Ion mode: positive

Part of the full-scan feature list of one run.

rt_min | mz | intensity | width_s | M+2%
0.13 | 117.937 | 3.5e1 | 10 | -
0.18 | 145.937 | 4.1e1 | 7 | -
0.19 | 158.003 | 6.2e1 | 10 | -
0.26 | 186.958 | 3.9e1 | 15 | -
0.36 | 158.002 | 5.7e1 | 4 | -
0.36 | 145.935 | 4.2e1 | 3 | -
0.41 | 158.005 | 5.0e1 | 4 | -
0.41 | 118.943 | 3.3e1 | 21 | -
0.42 | 186.960 | 3.5e1 | 5 | -
0.42 | 117.936 | 3.3e1 | 27 | -
0.44 | 158.962 | 9.8e1 | 18 | -
0.61 | 186.959 | 3.5e1 | 11 | -
0.63 | 145.932 | 3.8e1 | 15 | -
0.64 | 158.004 | 6.4e1 | 13 | -
0.68 | 112.113 | 5.4e1 | 4 | -
0.70 | 129.140 | 6.7e1 | 5 | -
0.70 | 231.917 | 3.5e1 | 3 | -
0.71 | 638.889 | 1.2e2 | 3 | -
0.71 | 268.949 | 1.1e2 | 3 | -
0.71 | 639.891 | 9.9e1 | 4 | -
0.71 | 123.042 | 6.8e1 | 4 | -
0.71 | 414.888 | 6.3e1 | 3 | -
0.71 | 129.027 | 5.0e1 | 2 | -
0.71 | 344.877 | 5.0e1 | 3 | -
0.71 | 255.943 | 4.8e1 | 3 | -
0.71 | 105.964 | 4.5e1 | 4 | -
0.71 | 352.868 | 4.1e1 | 3 | -
0.71 | 574.840 | 3.5e1 | 3 | -
0.72 | 214.918 | 1.7e2 | 4 | -
0.72 | 426.901 | 1.7e2 | 3 | -
0.72 | 225.991 | 1.6e2 | 4 | -
0.72 | 114.989 | 1.5e2 | 5 | -
0.72 | 442.879 | 1.5e2 | 4 | 42
0.72 | 640.885 | 1.5e2 | 3 | -
0.72 | 151.037 | 1.4e2 | 5 | -
0.72 | 556.859 | 1.4e2 | 3 | -
0.72 | 328.898 | 1.1e2 | 3 | -
0.72 | 656.863 | 1.1e2 | 3 | 46
0.72 | 202.973 | 1.1e2 | 3 | -
0.72 | 184.962 | 1.1e2 | 3 | -
0.72 | 384.927 | 1.0e2 | 3 | -
0.72 | 398.906 | 9.9e1 | 4 | -
0.72 | 201.976 | 9.8e1 | 4 | -
0.72 | 654.861 | 9.4e1 | 3 | -
0.72 | 238.887 | 9.4e1 | 3 | -
0.72 | 428.899 | 9.2e1 | 4 | -
0.72 | 655.863 | 8.9e1 | 3 | -
0.72 | 265.934 | 8.7e1 | 4 | -
0.72 | 239.968 | 8.6e1 | 2 | -
0.72 | 400.908 | 8.4e1 | 3 | -
0.72 | 458.855 | 8.4e1 | 3 | -
0.72 | 542.883 | 8.3e1 | 3 | -
0.72 | 558.865 | 7.9e1 | 3 | -
0.72 | 672.841 | 7.8e1 | 4 | -
0.72 | 410.925 | 6.9e1 | 4 | -
0.72 | 541.884 | 6.7e1 | 3 | -
0.72 | 572.839 | 6.6e1 | 3 | -
0.72 | 151.953 | 6.5e1 | 4 | -
0.72 | 267.934 | 6.5e1 | 3 | -
0.72 | 224.908 | 6.1e1 | 3 | -
0.72 | 110.268 | 5.8e1 | 3 | -
0.72 | 415.878 | 5.8e1 | 3 | -
0.72 | 313.922 | 5.7e1 | 4 | -
0.72 | 671.844 | 5.7e1 | 3 | -
0.72 | 686.814 | 5.3e1 | 3 | -
0.72 | 296.945 | 5.2e1 | 4 | -
0.72 | 226.907 | 4.7e1 | 3 | -
0.72 | 130.016 | 4.5e1 | 4 | -
0.72 | 525.900 | 3.7e1 | 3 | -
0.72 | 110.314 | 3.6e1 | 3 | -
0.72 | 588.814 | 3.5e1 | 3 | -
0.72 | 900.798 | 3.4e1 | 4 | -
0.72 | 460.866 | 3.3e1 | 3 | -
0.72 | 688.817 | 3.0e1 | 3 | -
0.72 | 152.041 | 3.0e1 | 3 | -
0.73 | 183.966 | 9.3e1 | 4 | -
0.73 | 540.881 | 9.0e1 | 4 | -
0.73 | 222.909 | 8.9e1 | 3 | -
0.73 | 216.953 | 8.5e1 | 3 | -
0.73 | 383.929 | 7.0e1 | 3 | -
0.73 | 153.952 | 5.2e1 | 4 | -
0.73 | 105.005 | 3.8e1 | 4 | -
0.74 | 149.955 | 1.0e2 | 3 | -
0.74 | 100.027 | 7.2e1 | 4 | -
0.74 | 386.919 | 5.2e1 | 3 | -
0.79 | 462.768 | 1.7e2 | 3 | -
0.79 | 1218.418 | 1.6e2 | 2 | -
0.79 | 1300.387 | 1.5e2 | 2 | -
0.79 | 1384.343 | 1.2e2 | 3 | -
0.79 | 1144.413 | 1.1e2 | 3 | -
0.79 | 1217.418 | 1.1e2 | 3 | -
0.79 | 1096.439 | 9.4e1 | 2 | -
0.79 | 1307.364 | 7.7e1 | 3 | -
0.79 | 630.698 | 7.5e1 | 3 | -
0.79 | 1514.281 | 7.1e1 | 3 | -
0.79 | 1090.466 | 1.6e2 | 4 | -
0.79 | 376.809 | 1.3e2 | 4 | -
0.79 | 526.761 | 1.2e2 | 3 | -
0.80 | 1151.454 | 6.1e1 | 4 | -
0.81 | 628.785 | 1.4e2 | 2 | -
0.81 | 1122.468 | 1.1e2 | 3 | -
0.85 | 105.114 | 1.2e2 | 4 | -
0.86 | 159.080 | 9.0e1 | 4 | -
0.86 | 642.973 | 3.7e1 | 4 | -
0.87 | 219.029 | 1.2e2 | 5 | -
0.87 | 102.055 | 9.3e1 | 4 | -
0.87 | 186.022 | 3.0e1 | 2 | -
0.88 | 174.894 | 6.7e1 | 5 | -
0.90 | 605.017 | 5.1e1 | 4 | -
0.91 | 353.089 | 1.3e2 | 4 | -
0.92 | 117.074 | 1.7e2 | 2 | -
0.92 | 246.061 | 1.4e2 | 3 | -
0.92 | 517.005 | 1.2e2 | 5 | -
0.92 | 432.178 | 3.3e1 | 4 | -
0.93 | 127.040 | 1.7e2 | 3 | -
0.93 | 360.151 | 1.4e2 | 3 | -
0.93 | 885.254 | 1.3e2 | 2 | -
0.93 | 652.225 | 1.2e2 | 3 | -
0.93 | 163.062 | 1.2e2 | 3 | -
0.93 | 545.134 | 1.0e2 | 4 | -
0.93 | 475.181 | 7.5e1 | 3 | -
0.93 | 842.072 | 6.9e1 | 3 | -
0.93 | 134.047 | 6.3e1 | 4 | -
0.93 | 651.235 | 6.3e1 | 2 | -
0.93 | 133.063 | 5.8e1 | 5 | -
0.93 | 1087.170 | 4.9e1 | 2 | -
0.93 | 174.039 | 4.5e1 | 3 | -
0.93 | 143.036 | 3.7e1 | 4 | -
0.93 | 405.013 | 3.7e1 | 9 | -
0.93 | 937.191 | 3.0e1 | 3 | -
0.94 | 461.994 | 1.7e2 | 2 | -
0.94 | 141.019 | 1.6e2 | 3 | -
0.94 | 145.052 | 1.4e2 | 3 | -
0.94 | 124.040 | 1.4e2 | 2 | -
0.94 | 261.037 | 1.3e2 | 2 | -
0.94 | 115.040 | 6.2e1 | 6 | -
0.94 | 189.040 | 6.2e1 | 5 | -
0.94 | 265.019 | 6.2e1 | 7 | -
0.94 | 683.148 | 5.9e1 | 3 | -
0.94 | 157.015 | 5.7e1 | 12 | -
0.94 | 542.069 | 5.4e1 | 3 | -
0.94 | 513.121 | 3.9e1 | 3 | -
0.94 | 860.127 | 3.1e1 | 3 | -
0.95 | 499.952 | 1.3e2 | 3 | -
0.95 | 495.016 | 5.8e1 | 4 | -
0.95 | 264.023 | 5.0e1 | 6 | -
0.95 | 501.947 | 3.8e1 | 2 | -
0.95 | 519.008 | 3.8e1 | 5 | -
0.95 | 605.027 | 3.3e1 | 6 | -
0.96 | 702.074 | 4.5e1 | 5 | -
0.96 | 130.088 | 5.8e1 | 3 | -
0.97 | 230.991 | 9.9e1 | 12 | -
0.98 | 277.034 | 1.2e2 | 4 | -
0.98 | 174.893 | 3.0e1 | 5 | -
0.99 | 778.068 | 3.4e1 | 6 | -
1.00 | 118.087 | 1.1e2 | 5 | -
1.03 | 319.043 | 5.7e1 | 16 | -
1.03 | 756.083 | 5.0e1 | 7 | -
1.03 | 436.964 | 3.5e1 | 5 | -
1.04 | 319.047 | 5.9e1 | 8 | -
1.04 | 398.002 | 3.9e1 | 3 | -
1.05 | 756.073 | 7.0e1 | 5 | -
1.06 | 189.040 | 3.3e1 | 11 | -
1.07 | 620.005 | 6.1e1 | 16 | -
1.07 | 131.038 | 3.8e1 | 7 | -
1.08 | 175.026 | 3.2e1 | 13 | -
1.09 | 230.993 | 5.8e1 | 5 | -
1.12 | 335.010 | 3.8e1 | 5 | -
1.14 | 543.131 | 4.1e1 | 4 | -
1.14 | 810.955 | 3.3e1 | 5 | -
1.17 | 310.090 | 8.9e1 | 12 | -
1.17 | 677.074 | 4.9e1 | 13 | -
1.17 | 397.994 | 4.3e1 | 7 | -
1.18 | 705.085 | 8.3e1 | 16 | 29
1.18 | 304.042 | 5.6e1 | 13 | -
1.18 | 340.080 | 3.5e1 | 10 | -
1.18 | 320.036 | 4.9e1 | 3 | -
1.19 | 304.047 | 5.5e1 | 6 | -
1.19 | 233.064 | 3.7e1 | 6 | -
1.20 | 319.048 | 4.2e1 | 6 | -
1.22 | 177.042 | 1.2e2 | 6 | -
1.22 | 229.952 | 4.5e1 | 6 | -
1.22 | 693.038 | 4.3e1 | 9 | -
1.23 | 141.019 | 1.1e2 | 5 | -
1.23 | 589.993 | 6.6e1 | 4 | -
1.23 | 256.084 | 7.0e1 | 4 | -
1.23 | 129.019 | 4.8e1 | 6 | -
1.23 | 360.044 | 3.7e1 | 8 | -
1.23 | 810.953 | 3.6e1 | 9 | -
1.23 | 271.982 | 3.3e1 | 5 | -
1.24 | 124.041 | 7.8e1 | 3 | -
1.26 | 320.042 | 4.3e1 | 5 | -
1.29 | 182.032 | 1.3e2 | 2 | -
1.29 | 397.998 | 3.9e1 | 11 | -
1.30 | 344.082 | 7.1e1 | 4 | -
1.30 | 652.041 | 3.8e1 | 5 | -
1.30 | 158.963 | 3.5e1 | 10 | -
1.33 | 693.049 | 3.7e1 | 11 | -
1.33 | 663.088 | 3.6e1 | 13 | -
1.34 | 280.086 | 1.1e2 | 18 | -
1.34 | 335.010 | 3.9e1 | 5 | -
1.34 | 287.967 | 3.2e1 | 12 | -
1.35 | 304.046 | 7.2e1 | 9 | -
1.35 | 639.124 | 3.5e1 | 7 | -
1.35 | 128.955 | 3.5e1 | 5 | -
1.35 | 576.013 | 3.3e1 | 7 | -
1.36 | 663.073 | 3.7e1 | 7 | -
1.36 | 128.952 | 3.3e1 | 20 | -
1.36 | 320.046 | 3.3e1 | 5 | -
1.37 | 336.003 | 3.0e1 | 3 | -
1.38 | 113.965 | 5.8e1 | 17 | -
1.40 | 130.968 | 3.0e1 | 13 | -
1.41 | 315.995 | 3.0e1 | 5 | -
1.43 | 707.086 | 3.7e1 | 8 | -
1.44 | 150.060 | 1.3e2 | 7 | -
1.44 | 133.034 | 7.9e1 | 7 | -
1.44 | 155.977 | 3.4e1 | 2 | -
1.45 | 705.082 | 1.4e2 | 9 | -
1.45 | 104.054 | 3.1e1 | 7 | -
1.45 | 291.066 | 3.0e1 | 6 | -
1.46 | 705.090 | 1.4e2 | 6 | -
1.46 | 233.061 | 1.2e2 | 8 | -
1.46 | 667.137 | 4.2e1 | 6 | -
1.46 | 290.087 | 3.7e1 | 7 | -
1.47 | 158.005 | 3.2e1 | 16 | -
1.48 | 162.023 | 1.2e2 | 7 | -
1.48 | 1080.093 | 5.3e1 | 4 | -
1.48 | 1081.081 | 3.5e1 | 7 | -
1.48 | 346.048 | 3.4e1 | 8 | -
1.49 | 251.070 | 7.3e1 | 7 | -
1.49 | 721.049 | 6.3e1 | 8 | -
1.49 | 308.521 | 5.7e1 | 3 | -
1.49 | 615.179 | 4.6e1 | 4 | -
1.50 | 340.083 | 8.7e1 | 10 | 9
1.50 | 290.080 | 3.8e1 | 4 | -
1.51 | 706.083 | 4.1e1 | 3 | -
1.51 | 667.127 | 3.8e1 | 8 | -
1.51 | 1079.083 | 3.1e1 | 9 | -
1.51 | 158.963 | 5.4e1 | 13 | -
1.53 | 524.060 | 3.1e1 | 6 | -
1.54 | 482.109 | 1.4e2 | 7 | -
1.54 | 664.114 | 9.0e1 | 6 | -
1.54 | 428.041 | 3.1e1 | 4 | -
1.54 | 542.072 | 3.0e1 | 5 | -
1.55 | 336.008 | 3.4e1 | 7 | -
1.56 | 1023.158 | 6.6e1 | 7 | -
1.56 | 319.046 | 4.2e1 | 4 | -
1.56 | 362.973 | 3.6e1 | 4 | -
1.56 | 665.115 | 3.0e1 | 2 | -
1.58 | 694.029 | 4.2e1 | 4 | -
1.60 | 415.963 | 4.1e1 | 7 | -
1.60 | 810.958 | 3.5e1 | 5 | -
1.60 | 362.043 | 3.1e1 | 5 | -
1.60 | 362.969 | 3.1e1 | 4 | -
1.61 | 454.994 | 3.6e1 | 5 | -
1.62 | 287.971 | 1.3e2 | 10 | -
1.62 | 397.995 | 7.9e1 | 7 | -
1.62 | 661.104 | 4.7e1 | 7 | -
1.62 | 248.954 | 3.4e1 | 9 | -
1.63 | 663.085 | 9.6e1 | 12 | -
1.63 | 641.122 | 6.1e1 | 7 | -
1.63 | 1102.065 | 4.1e1 | 4 | -
1.63 | 145.050 | 3.1e1 | 9 | -
1.64 | 677.078 | 1.4e2 | 8 | 22
1.64 | 693.044 | 1.4e2 | 9 | -
1.64 | 1052.082 | 1.2e2 | 7 | 55
1.64 | 692.035 | 6.3e1 | 7 | -
1.64 | 695.047 | 4.7e1 | 4 | -
1.64 | 1022.118 | 4.3e1 | 8 | -
1.64 | 336.004 | 4.0e1 | 11 | -
1.64 | 906.039 | 3.8e1 | 7 | -
1.64 | 450.024 | 3.6e1 | 8 | -
1.64 | 567.043 | 3.0e1 | 9 | -
1.65 | 576.020 | 1.1e2 | 10 | -
1.65 | 413.963 | 7.7e1 | 17 | -
1.65 | 695.036 | 5.0e1 | 10 | -
1.65 | 320.041 | 4.9e1 | 12 | -
1.65 | 302.070 | 4.1e1 | 6 | -
1.65 | 757.045 | 3.2e1 | 7 | -
1.66 | 661.093 | 3.9e1 | 4 | -
1.66 | 889.019 | 3.4e1 | 7 | -
1.67 | 790.033 | 3.2e1 | 5 | -
1.70 | 304.046 | 9.6e1 | 15 | -
1.71 | 130.051 | 8.3e1 | 13 | -
1.72 | 211.966 | 9.1e1 | 5 | -
1.72 | 326.969 | 5.6e1 | 4 | -
1.73 | 211.964 | 7.6e1 | 5 | -
1.74 | 228.969 | 8.3e1 | 5 | -
1.76 | 308.094 | 5.5e1 | 9 | -
1.81 | 270.099 | 7.2e1 | 4 | -
1.81 | 124.041 | 5.1e1 | 3 | -
1.81 | 277.062 | 4.5e1 | 4 | -
1.83 | 186.960 | 3.4e1 | 10 | -
1.86 | 130.967 | 6.2e1 | 9 | -
1.87 | 141.960 | 1.3e2 | 50 | -
1.87 | 349.088 | 3.3e1 | 3 | -
1.89 | 613.165 | 1.6e2 | 4 | -
1.89 | 484.119 | 1.2e2 | 3 | -
1.89 | 312.130 | 9.4e1 | 4 | -
1.89 | 355.080 | 7.3e1 | 4 | -
1.89 | 482.113 | 7.0e1 | 4 | -
1.89 | 165.056 | 1.3e2 | 4 | -
1.89 | 308.085 | 1.1e2 | 4 | -
1.89 | 136.079 | 6.0e1 | 4 | -
1.89 | 101.025 | 4.7e1 | 4 | -
1.89 | 298.567 | 3.0e1 | 5 | -
1.90 | 136.076 | 6.4e1 | 4 | -
1.91 | 166.070 | 5.9e1 | 4 | -
1.93 | 241.155 | 4.9e1 | 11 | -
1.95 | 102.015 | 3.6e1 | 22 | -
1.99 | 176.039 | 6.2e1 | 6 | -
2.02 | 412.157 | 5.4e1 | 3 | -
2.02 | 138.092 | 4.9e1 | 5 | -
2.04 | 116.071 | 6.1e1 | 3 | -
2.05 | 284.101 | 3.7e1 | 3 | -
2.05 | 180.070 | 3.9e1 | 2 | -
2.13 | 186.960 | 5.3e1 | 17 | -
2.18 | 229.156 | 3.3e1 | 3 | -
2.24 | 319.050 | 1.3e2 | 4 | -
2.24 | 303.083 | 7.0e1 | 4 | -
2.24 | 692.102 | 5.1e1 | 4 | -
2.24 | 127.040 | 3.9e1 | 4 | -
2.25 | 229.109 | 8.0e1 | 3 | -
2.25 | 318.046 | 6.9e1 | 4 | -
2.25 | 233.984 | 5.6e1 | 5 | -
2.25 | 145.053 | 3.9e1 | 4 | -
2.25 | 102.016 | 3.3e1 | 9 | -
2.26 | 282.158 | 1.1e2 | 4 | -
2.26 | 132.049 | 7.2e1 | 4 | -
2.27 | 303.089 | 6.9e1 | 3 | -
2.27 | 287.111 | 4.2e1 | 4 | -
2.37 | 146.060 | 1.3e2 | 2 | -
2.37 | 403.121 | 4.7e1 | 2 | -
2.38 | 130.007 | 3.9e1 | 5 | -
2.41 | 191.035 | 6.8e1 | 2 | -
2.41 | 208.061 | 5.9e1 | 3 | -
2.41 | 163.044 | 3.9e1 | 4 | -
2.42 | 568.172 | 1.2e2 | 2 | -
2.43 | 192.067 | 1.6e2 | 3 | -
2.43 | 508.152 | 3.2e1 | 4 | -
2.44 | 514.155 | 9.2e1 | 2 | -
2.45 | 138.058 | 6.1e1 | 3 | -
2.45 | 125.024 | 5.6e1 | 3 | -
2.45 | 358.000 | 5.3e1 | 3 | -
2.49 | 158.005 | 8.5e1 | 7 | -
2.49 | 130.966 | 6.9e1 | 5 | -
2.52 | 127.039 | 7.9e1 | 3 | -
2.53 | 750.055 | 6.2e1 | 2 | -
2.54 | 735.130 | 1.6e2 | 2 | -
2.54 | 869.012 | 8.1e1 | 3 | -
2.54 | 626.008 | 5.0e1 | 3 | -
2.54 | 385.103 | 3.9e1 | 4 | -
2.54 | 493.938 | 3.7e1 | 3 | -
2.55 | 460.961 | 1.3e2 | 4 | -
2.55 | 886.031 | 9.5e1 | 3 | 48
2.55 | 408.046 | 6.6e1 | 3 | -
2.55 | 445.996 | 4.6e1 | 4 | -
2.55 | 383.007 | 3.7e1 | 3 | -
2.55 | 314.949 | 3.6e1 | 3 | -
2.55 | 344.089 | 3.2e1 | 4 | -
2.55 | 182.032 | 3.7e1 | 4 | -
2.55 | 299.911 | 3.6e1 | 4 | -
2.55 | 379.009 | 3.2e1 | 4 | -
2.56 | 434.003 | 3.8e1 | 4 | -
2.57 | 121.086 | 7.3e1 | 2 | -
2.62 | 358.087 | 6.1e1 | 7 | -
2.63 | 102.016 | 3.9e1 | 10 | -
2.64 | 358.093 | 5.5e1 | 3 | -
2.64 | 365.188 | 3.6e1 | 6 | -
2.65 | 158.082 | 1.3e2 | 6 | -
2.65 | 155.036 | 8.9e1 | 3 | -
2.65 | 686.084 | 6.8e1 | 2 | -
2.65 | 687.090 | 5.4e1 | 2 | -
2.65 | 412.031 | 5.3e1 | 3 | -
2.66 | 369.998 | 1.7e2 | 4 | -
2.66 | 371.006 | 1.2e2 | 3 | -
2.66 | 384.116 | 1.1e2 | 2 | -
2.66 | 137.024 | 6.0e1 | 3 | -
2.66 | 195.124 | 4.0e1 | 4 | -
2.67 | 162.055 | 4.2e1 | 2 | -
2.71 | 220.118 | 1.1e2 | 3 | -
2.71 | 141.960 | 8.8e1 | 40 | -
2.71 | 102.013 | 3.5e1 | 5 | -
2.73 | 111.020 | 3.4e1 | 16 | -
2.75 | 282.981 | 6.7e1 | 4 | -
2.75 | 182.044 | 3.5e1 | 3 | -
2.82 | 283.082 | 8.1e1 | 2 | -
2.82 | 299.053 | 6.1e1 | 2 | -
2.82 | 278.124 | 3.6e1 | 3 | -
2.82 | 454.057 | 3.0e1 | 3 | -
2.83 | 238.095 | 8.3e1 | 2 | -
2.83 | 400.143 | 7.1e1 | 3 | -
2.83 | 174.970 | 5.0e1 | 3 | -
2.83 | 314.008 | 3.6e1 | 4 | -
2.83 | 225.074 | 3.3e1 | 3 | -
2.90 | 192.142 | 1.1e2 | 3 | -
2.91 | 102.014 | 4.2e1 | 21 | -
2.93 | 111.021 | 3.9e1 | 13 | -
3.02 | 113.965 | 1.5e2 | 49 | -
3.03 | 239.149 | 6.5e1 | 4 | -
